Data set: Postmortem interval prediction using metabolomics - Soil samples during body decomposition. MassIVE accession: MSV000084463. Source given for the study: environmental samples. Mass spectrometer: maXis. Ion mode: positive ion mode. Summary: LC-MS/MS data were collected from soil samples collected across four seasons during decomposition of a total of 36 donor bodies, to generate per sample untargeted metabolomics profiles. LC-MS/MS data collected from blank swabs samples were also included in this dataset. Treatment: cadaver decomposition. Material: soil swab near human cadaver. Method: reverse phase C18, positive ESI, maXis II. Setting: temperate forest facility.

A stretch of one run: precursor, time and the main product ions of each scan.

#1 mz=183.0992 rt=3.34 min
peak(97.0470, 62)
peak(97.1030, 100)
peak(97.9667, 35)
peak(109.0975, 75)
peak(113.9675, 68)
peak(124.9986, 72)
peak(137.0648, 78)
peak(140.0440, 62)
peak(158.0069, 77)
peak(165.0919, 42)
peak(165.1250, 78)

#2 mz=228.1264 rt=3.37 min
peak(105.0330, 61)
peak(109.1007, 14)
peak(127.1159, 12)
peak(149.0576, 100)
peak(149.1308, 17)
peak(155.0889, 10)
peak(163.1001, 13)
peak(170.1210, 16)
peak(176.1272, 13)
peak(189.9213, 4)
peak(191.1142, 19)
peak(192.1342, 17)
peak(209.1236, 18)
peak(209.1497, 30)
peak(211.0609, 13)
peak(211.0989, 59)
peak(211.1343, 41)
peak(212.1755, 18)
peak(213.1137, 13)

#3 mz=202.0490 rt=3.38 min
peak(109.0881, 6)
peak(110.0939, 7)
peak(114.1016, 7)
peak(123.0340, 3)
peak(137.0830, 6)
peak(141.0645, 10)
peak(147.1067, 8)
peak(155.0697, 8)
peak(161.1358, 4)
peak(165.0695, 2)
peak(169.0703, 12)
peak(174.0489, 8)
peak(183.1056, 6)
peak(183.1248, 5)
peak(185.1028, 9)
peak(187.0283, 9)
peak(202.0459, 100)

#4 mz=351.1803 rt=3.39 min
peak(121.1014, 5)
peak(177.0956, 3)
peak(191.0710, 3)
peak(193.1133, 4)
peak(204.8665, 3)
peak(207.1076, 3)
peak(213.0603, 3)
peak(222.1241, 6)
peak(233.0923, 3)
peak(234.9624, 4)
peak(235.0925, 36)
peak(236.0983, 3)
peak(237.0226, 4)
peak(237.1022, 5)
peak(249.1043, 3)
peak(251.1240, 8)
peak(268.0909, 4)
peak(275.1429, 4)
peak(277.0906, 7)
peak(285.0547, 4)
peak(285.1751, 4)
peak(289.1609, 3)
peak(291.0536, 3)
peak(291.1137, 3)
peak(293.1059, 4)
peak(293.1288, 7)
peak(294.1482, 4)
peak(304.7812, 3)
peak(308.1935, 3)
peak(333.1620, 7)
peak(333.1974, 8)
peak(349.0745, 3)
peak(349.1052, 4)
peak(349.1589, 10)
peak(349.1994, 15)
peak(351.1787, 100)

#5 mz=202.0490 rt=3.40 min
peak(141.0555, 7)
peak(141.0873, 10)
peak(165.0767, 9)
peak(165.1282, 9)
peak(167.1880, 3)
peak(178.9958, 6)
peak(183.0651, 5)
peak(202.0515, 100)

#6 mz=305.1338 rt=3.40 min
peak(95.0774, 4)
peak(99.0259, 3)
peak(105.0316, 5)
peak(113.0893, 3)
peak(123.0391, 4)
peak(124.0617, 3)
peak(134.0628, 3)
peak(165.0943, 2)
peak(165.1250, 3)
peak(171.0517, 3)
peak(201.0609, 3)
peak(203.0863, 3)
peak(211.0635, 3)
peak(220.9821, 2)
peak(231.0968, 3)
peak(235.1304, 3)
peak(238.9993, 4)
peak(243.1324, 2)
peak(249.1813, 2)
peak(263.1223, 3)
peak(267.0426, 2)
peak(269.2068, 3)
peak(270.0838, 3)
peak(272.1698, 3)
peak(273.0225, 3)
peak(283.0382, 3)
peak(286.0935, 2)
peak(286.1741, 3)
peak(287.1697, 3)
peak(295.1581, 2)
peak(297.0943, 4)
peak(301.0634, 4)
peak(301.1381, 4)
peak(303.1235, 3)
peak(303.1563, 3)
peak(305.1339, 100)

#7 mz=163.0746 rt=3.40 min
peak(83.0902, 20)
peak(105.0063, 13)
peak(105.0266, 25)
peak(163.0779, 100)

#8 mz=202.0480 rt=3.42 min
peak(87.0297, 100)
peak(93.0600, 88)
peak(139.0779, 97)
peak(162.0394, 67)
peak(167.1030, 83)
peak(179.2119, 42)
peak(180.0154, 20)
peak(183.0912, 70)
peak(185.1231, 58)

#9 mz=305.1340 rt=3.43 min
peak(105.0083, 28)
peak(107.0512, 33)
peak(122.0438, 34)
peak(143.0954, 19)
peak(177.0488, 57)
peak(183.0926, 42)
peak(186.1308, 31)
peak(189.1319, 36)
peak(197.0311, 35)
peak(217.1236, 53)
peak(231.1768, 78)
peak(240.0823, 47)
peak(259.1130, 65)
peak(265.0967, 34)
peak(265.1830, 35)
peak(267.0456, 39)
peak(267.1648, 30)
peak(267.1927, 46)
peak(269.1769, 52)
peak(269.2211, 31)
peak(274.1108, 10)
peak(283.9864, 15)
peak(285.0229, 58)
peak(287.1755, 47)
peak(288.0435, 28)
peak(289.2352, 46)
peak(301.1113, 35)
peak(303.0833, 25)
peak(303.1181, 100)

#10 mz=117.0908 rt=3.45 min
peak(89.0590, 18)
peak(117.0892, 100)

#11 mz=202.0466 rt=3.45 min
peak(95.0921, 13)
peak(99.0825, 12)
peak(123.1123, 13)
peak(141.0773, 9)
peak(143.0895, 9)
peak(156.1084, 8)
peak(157.1101, 8)
peak(159.9621, 12)
peak(161.0615, 10)
peak(177.9738, 7)
peak(185.1107, 8)
peak(191.0681, 13)
peak(202.0463, 100)

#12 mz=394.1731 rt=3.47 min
peak(99.9847, 13)
peak(107.0838, 15)
peak(109.0586, 13)
peak(163.0760, 12)
peak(165.0523, 13)
peak(167.1580, 13)
peak(173.7847, 15)
peak(176.1196, 9)
peak(183.0943, 13)
peak(187.1051, 9)
peak(195.1333, 10)
peak(211.1113, 9)
peak(215.0872, 15)
peak(217.1064, 14)
peak(227.0820, 51)
peak(228.0616, 12)
peak(233.0696, 18)
peak(241.0878, 15)
peak(245.0957, 100)
peak(250.1543, 11)
peak(251.0855, 11)
peak(261.1352, 11)
peak(275.2081, 9)
peak(277.0674, 23)
peak(282.0766, 11)
peak(283.1378, 10)
peak(295.2143, 12)
peak(347.1764, 11)
peak(357.6736, 15)
peak(359.1800, 11)
peak(361.1245, 12)
peak(375.2100, 13)
peak(377.1939, 16)
peak(392.1728, 12)
peak(392.3433, 10)
peak(394.1766, 64)
